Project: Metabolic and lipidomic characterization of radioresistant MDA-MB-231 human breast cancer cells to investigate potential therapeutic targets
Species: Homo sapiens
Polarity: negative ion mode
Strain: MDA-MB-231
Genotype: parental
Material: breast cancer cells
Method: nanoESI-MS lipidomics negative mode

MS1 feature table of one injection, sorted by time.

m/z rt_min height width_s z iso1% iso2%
776.6 0.17 3.0e3 8 - - -
748.6 0.17 4.7e3 8 - - -
808.6 0.17 4.5e3 5 - - -
550.1 0.17 4.4e3 6 - - -
805.7 0.17 3.3e3 4 - - -
857.6 0.17 2.8e3 6 1 50 -
913.6 0.17 2.4e3 8 - - -
1036.5 0.17 2.0e3 4 - - -
1070.6 0.17 3.0e3 4 - - -
599.6 0.17 2.9e3 8 - - -
814.4 0.17 2.7e3 5 1 60 -
626.1 0.17 2.7e3 5 - - -
732.3 0.17 2.6e3 13 - - -
614.9 0.17 2.5e3 5 - - -
1014.6 0.17 2.5e3 12 - - -
620.1 0.17 2.4e3 5 - - -
512.0 0.17 2.4e3 7 - - -
911.7 0.17 2.3e3 2 - - -
871.5 0.17 2.2e3 9 - - -
889.4 0.17 2.2e3 1 - - -
586.7 0.18 5.4e3 1 - - -
591.7 0.18 3.2e3 4 - - -
887.2 0.18 3.0e3 1 - - -
816.6 0.18 3.0e3 7 - - -
507.2 0.18 2.3e3 2 - - -
859.6 0.18 2.1e3 4 - - -
577.7 0.18 5.0e3 2 - - -
538.4 0.18 4.1e3 1 - - -
888.7 0.18 3.8e3 5 - - -
580.8 0.18 3.4e3 3 - - -
568.9 0.18 3.1e3 5 - - -
579.3 0.18 3.1e3 5 - - -
1042.2 0.18 2.7e3 4 1 65 -
617.6 0.18 2.6e3 8 - - -
1087.6 0.18 2.3e3 3 1 98 -
865.6 0.18 2.2e3 5 - - -
846.5 0.18 2.0e3 6 1 66 -
744.6 0.18 2.0e3 5 - - -
886.6 0.18 5.5e3 2 - - -
789.1 0.18 4.6e3 4 - - -
1040.6 0.18 3.7e3 5 - - -
762.5 0.18 3.1e3 1 - - -
551.3 0.18 3.1e3 8 - - -
600.3 0.18 3.0e3 7 1 49 -
716.5 0.18 2.7e3 9 - - -
1064.6 0.18 2.6e3 2 - - -
811.1 0.18 2.3e3 4 - - -
862.6 0.18 2.2e3 7 - - -
637.1 0.18 2.2e3 1 - - -
750.7 0.18 2.1e3 1 - - -
789.3 0.18 5.5e3 10 - - -
569.2 0.18 3.8e3 3 - - -
806.5 0.18 3.5e3 2 - - -
834.0 0.18 2.9e3 9 - - -
1038.3 0.18 2.4e3 3 - - -
484.3 0.18 2.2e3 7 - - -
1037.4 0.18 2.0e3 11 - - -
535.8 0.18 5.2e3 5 - - -
790.6 0.18 4.5e3 4 1 77 -
582.0 0.18 3.9e3 3 - - -
550.6 0.18 3.3e3 2 - - -
591.1 0.18 3.3e3 8 - - -
556.2 0.18 3.1e3 6 - - -
598.5 0.18 2.5e3 4 - - -
639.2 0.18 2.2e3 12 - - -
566.7 0.19 4.9e3 3 - - -
632.2 0.19 3.8e3 3 - - -
809.8 0.19 3.0e3 1 - - -
1065.1 0.19 2.4e3 7 - - -
763.3 0.19 2.1e3 3 - - -
615.3 0.19 3.9e3 7 - - -
622.2 0.19 2.8e3 6 - - -
820.5 0.19 2.7e3 5 - - -
645.3 0.19 2.3e3 1 - - -
1041.8 0.19 2.3e3 3 - - -
1092.7 0.19 2.2e3 1 - - -
582.8 0.19 5.4e3 18 - - -
582.5 0.19 5.3e3 6 - - -
615.6 0.19 5.1e3 5 - - -
805.5 0.19 3.9e3 10 - - -
589.1 0.19 3.7e3 5 - - -
621.8 0.19 3.1e3 8 - - -
719.6 0.19 3.0e3 6 - - -
777.4 0.19 3.0e3 2 - - -
862.7 0.19 2.3e3 9 - - -
836.6 0.19 3.9e3 4 - - -
510.5 0.19 3.7e3 4 - - -
589.5 0.19 3.2e3 2 - - -
745.6 0.19 3.0e3 6 - - -
630.5 0.19 2.7e3 7 - - -
830.4 0.19 2.6e3 6 - - -
1068.9 0.19 2.6e3 4 - - -
1012.5 0.19 2.4e3 15 - - -
635.8 0.19 2.2e3 2 - - -
617.0 0.20 3.7e3 7 - - -
1067.5 0.20 3.5e3 7 - - -
750.5 0.20 3.3e3 3 1 62 -
746.4 0.20 3.1e3 3 - - -
832.2 0.20 2.7e3 3 - - -
833.4 0.20 2.7e3 1 - - -
1012.8 0.20 2.6e3 6 - - -
506.8 0.20 2.4e3 4 - - -
1062.7 0.20 2.3e3 3 - - -
629.2 0.20 2.2e3 1 - - -
1060.9 0.20 2.2e3 3 - - -
838.3 0.20 2.1e3 1 - - -
622.4 0.20 2.1e3 2 - - -
773.7 0.20 2.0e3 6 - - -
886.9 0.20 3.2e3 1 - - -
819.4 0.20 3.2e3 5 1 58 -
631.8 0.20 2.8e3 3 - - -
1015.4 0.20 2.2e3 2 - - -
778.4 0.20 2.2e3 4 - - -
1011.7 0.20 2.1e3 2 - - -
656.3 0.20 2.0e3 4 - - -
790.4 0.20 4.8e3 7 - - -
576.1 0.20 4.6e3 7 - - -
861.5 0.20 4.0e3 7 - - -
808.9 0.20 3.9e3 4 - - -
551.0 0.20 3.2e3 6 - - -
806.5 0.20 2.8e3 1 - - -
638.5 0.20 2.5e3 2 - - -
845.5 0.20 2.1e3 6 - - -
640.6 0.20 3.4e3 5 - - -
1033.8 0.20 2.0e3 1 - - -
762.3 0.20 3.3e3 6 - - -
838.5 0.20 3.0e3 5 1 79 -
816.3 0.20 2.6e3 5 - - -
1039.0 0.20 2.5e3 2 - - -
644.0 0.20 2.1e3 3 - - -
758.3 0.21 4.1e3 3 - - -
576.4 0.21 3.0e3 1 - - -
626.2 0.21 2.6e3 3 - - -
785.1 0.21 5.2e3 7 - - -
597.3 0.21 4.0e3 9 - - -
589.1 0.21 3.3e3 10 - - -
1038.4 0.21 2.7e3 4 - - -
510.0 0.21 2.6e3 3 - - -
1041.3 0.21 2.5e3 2 - - -
1014.7 0.21 2.3e3 1 - - -
889.1 0.21 2.0e3 1 - - -
1069.6 0.21 2.0e3 2 - - -
614.0 0.21 4.0e3 6 - - -
593.1 0.21 3.0e3 9 - - -
834.9 0.21 2.8e3 3 - - -
986.7 0.21 2.2e3 2 - - -
913.5 0.21 2.1e3 2 1 61 -
761.4 0.21 5.4e3 8 - - -
537.8 0.21 4.6e3 2 - - -
534.4 0.21 3.8e3 2 - - -
577.4 0.21 3.1e3 7 - - -
632.9 0.21 3.0e3 10 - - -
774.5 0.21 2.7e3 10 - - -
911.6 0.21 2.5e3 9 - - -
641.7 0.21 3.1e3 6 - - -
1063.2 0.21 2.5e3 9 - - -
618.9 0.21 2.4e3 8 - - -
625.3 0.21 2.2e3 2 - - -
1011.0 0.21 2.2e3 3 - - -
636.3 0.21 2.1e3 10 - - -
637.0 0.21 2.0e3 5 - - -
835.6 0.22 5.1e3 8 - - -
559.9 0.22 3.8e3 12 - - -
1064.5 0.22 3.1e3 4 - - -
549.2 0.22 3.1e3 12 - - -
837.6 0.22 2.6e3 3 - - -
614.8 0.22 2.6e3 2 - - -
722.7 0.22 2.4e3 2 - - -
745.6 0.22 2.3e3 4 - - -
649.0 0.22 2.1e3 6 - - -
733.8 0.22 2.1e3 1 - - -
733.3 0.22 2.0e3 6 - - -
616.2 0.22 5.4e3 3 - - -
539.1 0.22 5.4e3 6 - - -
611.9 0.22 4.3e3 4 - - -
807.1 0.22 4.2e3 3 - - -
607.0 0.22 4.2e3 17 - - -
617.2 0.22 3.8e3 5 - - -
556.9 0.22 3.7e3 9 - - -
889.7 0.22 3.3e3 3 - - -
632.2 0.22 3.1e3 12 - - -
750.6 0.22 3.0e3 5 1 54 -
628.2 0.22 2.4e3 7 - - -
1037.9 0.22 2.3e3 2 - - -
776.8 0.22 2.2e3 2 - - -
641.1 0.22 2.2e3 3 - - -
1015.5 0.22 2.2e3 4 - - -
817.7 0.22 2.1e3 2 - - -
637.9 0.22 2.0e3 6 - - -
557.1 0.22 3.4e3 7 - - -
630.8 0.22 2.8e3 6 - - -
643.0 0.22 2.6e3 7 1 57 -
1063.7 0.22 2.6e3 11 - - -
1039.6 0.22 2.5e3 3 - - -
638.2 0.22 2.5e3 13 - - -
721.5 0.22 2.2e3 4 - - -
745.5 0.22 2.0e3 1 - - -
509.0 0.22 4.9e3 9 - - -
834.4 0.22 3.7e3 10 - - -
509.5 0.22 3.5e3 2 - - -
579.1 0.22 3.4e3 4 - - -
783.6 0.22 2.9e3 4 - - -
549.2 0.22 2.5e3 2 - - -
888.6 0.23 3.4e3 2 - - -
846.0 0.23 2.3e3 1 - - -
757.4 0.23 2.3e3 1 - - -
630.2 0.23 2.2e3 2 - - -
1093.9 0.23 2.0e3 1 1 82 -
523.1 0.23 2.0e3 4 - - -
818.6 0.23 5.1e3 1 - - -
818.4 0.23 4.9e3 4 - - -
748.6 0.23 4.9e3 7 1 42 -
580.0 0.23 4.0e3 3 - - -
809.8 0.23 3.8e3 13 - - -
831.9 0.23 2.6e3 8 - - -
632.4 0.23 2.2e3 1 - - -
909.6 0.23 2.1e3 2 - - -
553.1 0.23 2.1e3 2 - - -
757.8 0.23 4.9e3 3 - - -
612.2 0.23 4.5e3 9 - - -
510.8 0.23 3.7e3 5 - - -
607.5 0.23 3.6e3 2 - - -
776.5 0.23 3.3e3 6 - - -
559.6 0.23 3.2e3 2 - - -
575.8 0.23 3.2e3 3 - - -
635.1 0.23 3.1e3 5 1 60 -
775.6 0.23 3.0e3 7 - - -
844.6 0.23 2.6e3 5 - - -
804.9 0.23 2.5e3 4 - - -
625.5 0.23 2.5e3 11 - - -
484.4 0.23 2.1e3 1 - - -
578.4 0.23 4.6e3 2 - - -
766.5 0.23 3.0e3 6 - - -
809.6 0.23 2.9e3 1 - - -
548.9 0.23 2.7e3 1 - - -
626.3 0.23 2.7e3 5 - - -
1013.7 0.23 2.4e3 13 1 81 -
872.4 0.23 2.2e3 5 - - -
857.5 0.23 2.1e3 8 1 70 -
634.5 0.23 3.0e3 22 - - -
812.5 0.23 2.9e3 5 - - -
534.1 0.23 2.8e3 2 - - -
510.1 0.23 2.8e3 8 - - -
553.0 0.23 2.7e3 6 - - -
1043.6 0.23 2.6e3 6 - - -
883.6 0.23 2.6e3 6 - - -
1014.8 0.23 2.1e3 2 1 83 -
834.4 0.24 3.5e3 9 - - -
580.6 0.24 3.5e3 3 - - -
792.4 0.24 3.0e3 11 - - -
634.0 0.24 2.8e3 6 - - -
832.8 0.24 2.4e3 1 - - -
635.0 0.24 2.4e3 10 - - -
1055.4 0.24 2.2e3 1 - - -
404.2 0.24 2.2e3 4 - - -
592.1 0.24 5.1e3 7 1 62 -
582.1 0.24 4.5e3 2 - - -
557.3 0.24 3.8e3 3 - - -
833.1 0.24 3.3e3 6 - - -
591.1 0.24 3.2e3 12 - - -
1059.1 0.24 2.2e3 4 - - -
1039.3 0.24 2.1e3 2 - - -
759.7 0.24 5.1e3 1 - - -
550.1 0.24 4.7e3 7 - - -
836.5 0.24 4.2e3 5 - - -
1067.6 0.24 2.6e3 9 - - -
811.5 0.24 2.3e3 4 - - -
548.1 0.24 2.2e3 3 - - -
551.4 0.24 2.9e3 2 - - -
1065.4 0.24 2.8e3 6 - - -
777.5 0.24 2.6e3 9 - - -
1069.8 0.24 2.6e3 7 - - -
622.8 0.24 2.4e3 1 - - -
601.0 0.24 2.3e3 10 1 62 -
622.1 0.24 2.3e3 7 - - -
570.4 0.24 2.2e3 2 - - -
1056.4 0.24 2.1e3 1 1 89 -
777.3 0.24 2.0e3 2 - - -
861.7 0.24 4.5e3 5 1 61 -
722.4 0.24 3.2e3 3 - - -
532.8 0.24 2.4e3 4 - - -
859.6 0.24 2.3e3 2 - - -
648.1 0.24 2.2e3 6 - - -
1035.8 0.24 2.1e3 1 - - -
611.5 0.25 4.8e3 4 - - -
613.1 0.25 4.7e3 6 - - -
833.6 0.25 3.5e3 7 - - -
1014.4 0.25 3.3e3 9 - - -
551.3 0.25 3.1e3 7 - - -
806.3 0.25 3.0e3 6 - - -
831.1 0.25 2.5e3 2 - - -
1070.3 0.25 2.5e3 3 - - -
620.1 0.25 2.5e3 6 - - -
623.6 0.25 2.5e3 3 - - -
624.7 0.25 2.5e3 1 - - -
640.3 0.25 2.5e3 2 - - -
624.1 0.25 2.5e3 11 - - -
716.6 0.25 2.4e3 3 - - -
581.5 0.25 2.4e3 4 - - -
750.8 0.25 2.3e3 1 - - -
1094.3 0.25 2.1e3 1 - - -
757.8 0.25 3.4e3 2 - - -
1067.0 0.25 3.0e3 11 - - -
1060.0 0.25 2.5e3 6 - - -
549.8 0.25 2.2e3 1 - - -
633.6 0.25 2.1e3 2 - - -
1042.7 0.25 2.0e3 3 1 96 -
819.4 0.25 4.1e3 8 - - -
640.0 0.25 3.5e3 14 - - -
1067.2 0.25 2.9e3 9 - - -
630.1 0.25 2.7e3 5 - - -
508.1 0.25 2.1e3 5 - - -
773.6 0.25 2.6e3 3 - - -
1040.1 0.25 2.4e3 6 - - -
749.8 0.25 2.3e3 1 - - -
628.2 0.25 2.2e3 5 - - -
759.1 0.26 3.7e3 6 - - -
719.6 0.26 3.2e3 4 - - -
533.1 0.26 2.7e3 6 - - -
1012.5 0.26 2.6e3 16 - - -
846.7 0.26 2.3e3 2 - - -
1062.3 0.26 2.2e3 10 - - -
593.5 0.26 3.9e3 3 - - -
1062.4 0.26 3.2e3 9 - - -
837.5 0.26 2.8e3 5 - - -
549.0 0.26 2.6e3 4 - - -
1030.1 0.26 2.0e3 5 - - -
637.1 0.26 2.0e3 4 - - -
875.5 0.26 2.0e3 2 - - -
615.0 0.26 3.1e3 3 - - -
598.4 0.26 2.9e3 3 - - -
778.5 0.26 2.1e3 8 - - -
617.0 0.26 4.5e3 3 - - -
534.5 0.26 4.2e3 2 - - -
614.7 0.26 2.9e3 2 - - -
589.5 0.26 2.8e3 3 - - -
623.1 0.26 2.5e3 5 - - -
836.6 0.26 4.4e3 6 - - -
746.6 0.26 3.5e3 15 - - -
632.1 0.26 3.4e3 12 - - -
784.8 0.26 3.0e3 2 - - -
1030.6 0.26 2.5e3 9 - - -
1036.6 0.26 2.1e3 4 - - -
1061.9 0.26 2.0e3 1 - - -
1053.5 0.26 2.0e3 1 - - -
591.9 0.27 3.8e3 1 - - -
618.0 0.27 3.7e3 4 - - -
835.1 0.27 3.5e3 1 - - -
588.9 0.27 3.4e3 6 - - -
1087.3 0.27 2.9e3 7 - - -
484.1 0.27 2.8e3 3 - - -
911.7 0.27 2.7e3 2 - - -
837.0 0.27 2.4e3 2 - - -
638.5 0.27 2.4e3 3 - - -
811.6 0.27 2.2e3 6 - - -
890.6 0.27 2.2e3 6 - - -
578.4 0.27 4.8e3 2 - - -
864.6 0.27 4.6e3 4 1 46 -
567.0 0.27 4.2e3 8 - - -
589.1 0.27 3.9e3 13 - - -
578.8 0.27 3.0e3 6 - - -
631.0 0.27 2.8e3 3 - - -
844.3 0.27 2.5e3 3 1 79 -
644.3 0.27 2.0e3 2 - - -
718.6 0.27 5.1e3 4 - - -
749.5 0.27 3.2e3 11 1 67 -
861.8 0.27 3.0e3 1 1 48 -
819.6 0.27 2.8e3 1 - - -
626.1 0.27 2.8e3 5 - - -
618.5 0.27 2.4e3 3 - - -
744.6 0.27 2.4e3 6 1 76 -
723.6 0.27 2.3e3 2 - - -
842.6 0.27 2.1e3 1 1 74 -
805.2 0.27 2.1e3 2 - - -
785.0 0.27 4.4e3 2 - - -
576.2 0.27 4.0e3 1 - - -
1040.8 0.27 3.5e3 5 - - -
1038.5 0.27 2.6e3 6 - - -
533.5 0.27 2.1e3 1 - - -
560.5 0.27 4.5e3 4 - - -
812.4 0.27 2.7e3 9 - - -
553.1 0.27 2.0e3 6 - - -
577.6 0.28 3.6e3 2 - - -
834.8 0.28 3.4e3 2 - - -
617.0 0.28 3.2e3 5 - - -
642.0 0.28 2.9e3 6 - - -
883.6 0.28 2.8e3 5 - - -
619.4 0.28 2.3e3 15 - - -
484.1 0.28 2.7e3 7 - - -
633.9 0.28 2.4e3 4 - - -
509.8 0.28 2.3e3 3 - - -
818.5 0.28 5.3e3 4 - - -
588.1 0.28 3.9e3 7 - - -
593.1 0.28 3.6e3 6 - - -
790.8 0.28 2.9e3 3 - - -
1038.5 0.28 2.8e3 9 - - -
844.5 0.28 2.7e3 8 - - -
568.8 0.28 2.7e3 2 - - -
1089.5 0.28 2.3e3 2 - - -
507.0 0.28 2.1e3 3 - - -
